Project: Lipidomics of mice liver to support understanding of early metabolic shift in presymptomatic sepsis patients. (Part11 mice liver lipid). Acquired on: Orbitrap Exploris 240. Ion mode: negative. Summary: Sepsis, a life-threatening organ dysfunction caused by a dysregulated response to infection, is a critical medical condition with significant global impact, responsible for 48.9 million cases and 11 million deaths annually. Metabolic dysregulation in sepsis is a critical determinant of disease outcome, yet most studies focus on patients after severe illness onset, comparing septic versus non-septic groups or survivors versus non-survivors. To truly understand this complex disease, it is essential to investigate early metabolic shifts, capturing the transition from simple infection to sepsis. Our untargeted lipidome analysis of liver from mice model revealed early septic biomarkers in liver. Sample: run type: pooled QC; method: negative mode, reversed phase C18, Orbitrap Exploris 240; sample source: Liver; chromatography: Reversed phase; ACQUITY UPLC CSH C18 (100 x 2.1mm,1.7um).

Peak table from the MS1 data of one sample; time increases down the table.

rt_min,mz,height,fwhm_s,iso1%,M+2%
7.25,879.213,6.6e5,13,58,-
7.25,298.047,3.9e5,7,-,-
7.25,373.045,3.5e5,7,-,-
7.25,846.471,2.3e5,18,-,-
7.25,240.059,2.1e5,12,-,-
7.26,371.066,1.3e6,7,29,20
7.26,299.026,2.6e5,16,-,-
7.26,241.056,2.1e5,10,-,-
7.26,387.097,2.1e5,9,32,-
7.27,224.027,3.4e5,10,-,-
7.27,299.043,2.8e5,7,-,-
7.27,225.025,2.4e5,10,-,-
7.29,1028.232,8.4e5,6,83,50
7.29,1027.231,7.6e5,7,-,-
7.29,445.084,3.9e5,9,-,-
7.29,952.144,2.6e5,7,-,-
7.29,885.640,2.1e5,6,-,-
7.30,239.060,1.4e6,13,-,-
7.30,877.214,9.0e5,12,89,-
7.30,891.250,4.5e5,7,60,24
7.31,313.078,9.8e5,12,22,16
7.31,889.251,5.5e5,7,-,-
7.31,461.116,2.2e5,16,-,-
7.32,685.481,4.0e5,18,50,-
7.32,860.474,3.4e5,12,44,25
7.32,826.478,2.7e5,9,-,-
7.32,827.665,2.1e5,9,-,-
7.32,902.591,1.7e5,10,62,-
7.33,816.530,6.2e5,14,49,46
7.33,890.252,5.9e5,7,-,-
7.33,766.519,4.5e5,9,-,-
7.34,892.465,1.3e6,12,53,-
7.34,911.570,2.6e5,7,-,-
7.34,951.142,2.4e5,10,-,-
7.34,876.490,2.4e5,12,64,-
7.35,956.517,1.0e6,14,53,-
7.35,879.125,6.4e5,14,43,25
7.35,968.175,5.7e5,10,74,48
7.35,491.359,4.1e5,11,40,-
7.35,881.212,1.8e5,12,-,-
7.36,967.174,5.5e5,8,-,-
7.36,924.485,3.3e5,17,-,-
7.36,878.523,2.8e5,15,61,25
7.36,896.487,2.4e5,11,49,-
7.36,910.523,2.2e5,16,-,-
7.37,847.478,1.8e5,9,40,-
7.37,912.571,1.7e5,7,-,-
7.38,898.483,4.6e5,14,44,-
7.38,960.453,4.4e5,8,52,-
7.38,1024.505,4.0e5,8,-,-
7.38,962.535,3.3e5,16,56,23
7.38,820.466,2.2e5,8,-,-
7.38,940.540,2.1e5,14,66,-
7.38,1022.424,1.9e5,7,44,-
7.38,923.129,1.8e5,10,-,-
7.39,884.518,1.9e5,7,-,-
7.40,210.950,1.1e6,7,-,-
7.40,346.018,3.4e5,5,-,-
7.42,221.025,8.5e5,8,7,-
7.42,299.002,4.1e5,6,-,-
7.42,607.139,2.7e5,7,-,-
7.42,207.976,2.4e5,6,-,-
7.42,608.138,1.7e5,4,-,-
7.42,746.512,1.6e5,7,-,-
7.43,256.955,1.1e6,6,-,-
7.43,493.242,7.3e5,6,28,-
7.43,945.204,1.6e5,3,-,-
7.44,920.561,1.1e6,8,-,-
7.44,304.914,3.6e5,7,-,-
7.44,1045.173,2.6e5,8,59,-
7.45,842.548,4.3e5,7,-,-
7.45,242.943,2.1e5,4,-,-
7.46,982.535,6.8e5,8,52,-
7.46,855.587,5.0e5,10,-,-
7.46,864.575,3.9e5,6,-,-
7.46,843.550,3.7e5,10,-,-
7.46,988.549,3.1e5,6,51,-
7.46,1050.520,2.9e5,5,-,-
7.46,858.187,2.0e5,5,-,-
7.46,982.087,2.0e5,3,-,-
7.47,921.565,6.7e5,8,36,-
7.47,862.184,6.2e5,7,-,-
7.47,926.076,3.4e5,5,-,-
7.48,918.480,7.4e5,6,-,-
7.48,986.469,4.8e5,3,-,-
7.48,892.172,4.6e5,8,-,-
7.49,747.516,1.4e6,9,63,15
7.49,856.510,1.2e6,6,63,-
7.49,859.184,1.0e6,7,64,78
7.49,923.078,9.2e5,5,87,-
7.49,672.101,7.5e5,9,-,-
7.49,811.127,4.0e5,6,59,-
7.49,749.580,3.6e5,8,-,-
7.49,249.978,2.6e5,8,-,-
7.49,953.053,2.5e5,4,-,-
7.50,861.549,1.4e6,8,54,20
7.50,963.080,5.6e5,3,-,-
7.50,955.123,5.2e5,23,77,52
7.50,962.080,3.7e5,8,-,-
7.51,653.086,1.7e6,8,62,42
7.51,744.227,1.4e6,7,73,-
7.51,744.209,8.8e5,9,-,-
7.51,567.088,5.9e5,8,51,-
7.51,744.253,5.5e5,5,-,-
7.51,919.484,5.5e5,8,-,-
7.51,918.205,4.5e5,5,-,-
7.51,853.134,4.1e5,6,-,-
7.51,922.501,2.6e5,8,-,-
7.51,804.105,2.4e5,6,-,-
7.51,920.206,2.3e5,7,-,-
7.52,671.099,1.3e6,8,-,-
7.52,744.051,1.2e6,8,-,-
7.52,931.150,9.1e5,6,46,-
7.52,673.097,6.7e5,6,52,-
7.52,746.049,4.2e5,7,-,-
7.52,744.561,3.8e5,10,-,-
7.53,521.083,5.0e5,8,55,-
7.53,580.495,4.0e5,9,-,-
7.53,865.163,3.0e5,11,-,-
7.53,227.494,2.8e5,10,-,-
7.54,655.066,1.0e6,6,65,60
7.54,744.069,8.6e5,8,-,-
7.54,954.123,7.6e5,11,-,-
7.54,953.123,6.5e5,17,-,-
7.54,773.111,3.4e5,5,-,-
7.55,203.087,1.4e6,12,-,-
7.55,201.071,5.7e5,10,-,-
7.55,203.074,5.0e5,12,-,-
7.55,801.127,2.8e5,5,-,-
7.55,1043.177,2.6e5,26,-,-
7.57,967.174,7.8e5,8,-,-
7.57,970.172,5.0e5,7,-,-
7.57,864.165,4.2e5,10,-,-
7.57,374.045,1.9e5,7,-,-
7.58,686.151,1.1e6,7,64,25
7.58,879.213,3.8e5,12,-,-
7.58,1042.192,3.2e5,3,-,-
7.58,1041.194,2.9e5,6,-,-
7.59,685.151,1.4e6,8,-,-
7.59,877.122,1.0e6,6,82,74
7.59,951.142,4.1e5,4,85,-
7.59,491.359,2.5e5,13,-,-
7.60,968.175,6.1e5,8,-,-
7.60,890.252,3.1e5,5,-,-
7.60,936.538,3.0e5,10,-,-
7.60,761.188,2.9e5,7,-,-
7.61,445.084,1.5e6,8,42,28
7.61,600.098,8.3e5,7,-,-
7.61,969.172,6.4e5,7,-,-
7.61,643.106,6.3e5,6,-,-
7.61,637.148,3.7e5,7,46,-
7.61,917.543,3.2e5,12,-,-
7.61,200.643,2.3e5,9,-,-
7.62,639.127,5.1e5,5,50,-
7.62,742.539,3.5e5,6,-,-
7.62,491.090,2.1e5,5,-,-
7.62,419.050,1.8e5,7,-,-
7.63,373.045,3.7e5,10,-,-
7.63,855.527,3.2e5,16,-,-
7.63,804.515,1.9e5,5,-,-
7.63,828.196,1.9e5,8,-,-
7.64,641.105,1.4e6,8,62,-
7.64,916.539,4.4e5,8,-,-
7.64,891.252,2.4e5,6,-,-
7.64,1063.481,1.8e5,9,-,-
7.64,918.541,1.7e5,7,-,-
7.65,820.550,3.0e5,21,-,-
7.65,644.106,2.8e5,7,-,-
7.65,937.542,1.7e5,5,-,-
7.66,871.183,1.6e6,10,77,-
7.66,829.193,9.2e5,8,83,68
7.66,842.208,2.0e5,7,-,-
7.66,857.116,2.0e5,7,-,-
7.67,793.169,1.7e6,8,73,101
7.67,792.532,1.3e6,14,49,45
7.67,938.535,8.2e5,10,50,21
7.67,854.522,6.6e5,14,-,-
7.67,886.521,5.1e5,14,73,-
7.67,895.086,4.4e5,7,55,33
7.67,952.095,2.1e5,5,69,-
7.67,876.575,2.0e5,4,-,-
7.67,993.486,1.9e5,8,-,-
7.67,901.121,1.6e5,4,-,-
7.68,1000.505,8.8e5,7,50,19
7.68,493.242,7.7e5,20,-,-
7.68,892.084,6.6e5,6,87,102
7.68,1062.476,2.6e5,9,-,-
7.68,924.140,1.8e5,5,58,-
7.70,819.550,4.6e5,21,-,-
7.70,860.519,4.2e5,9,50,41
7.70,820.192,3.4e5,6,77,81
7.70,954.508,2.1e5,7,75,-
7.70,1007.534,1.9e5,9,-,-
7.70,1006.522,1.8e5,5,-,-
7.71,688.493,3.1e5,7,36,-
7.71,1068.492,2.8e5,9,-,-
7.71,922.494,2.4e5,9,52,43
7.71,1130.463,2.0e5,5,40,-
7.71,850.559,1.6e5,24,-,-
7.72,607.328,2.2e5,15,-,-
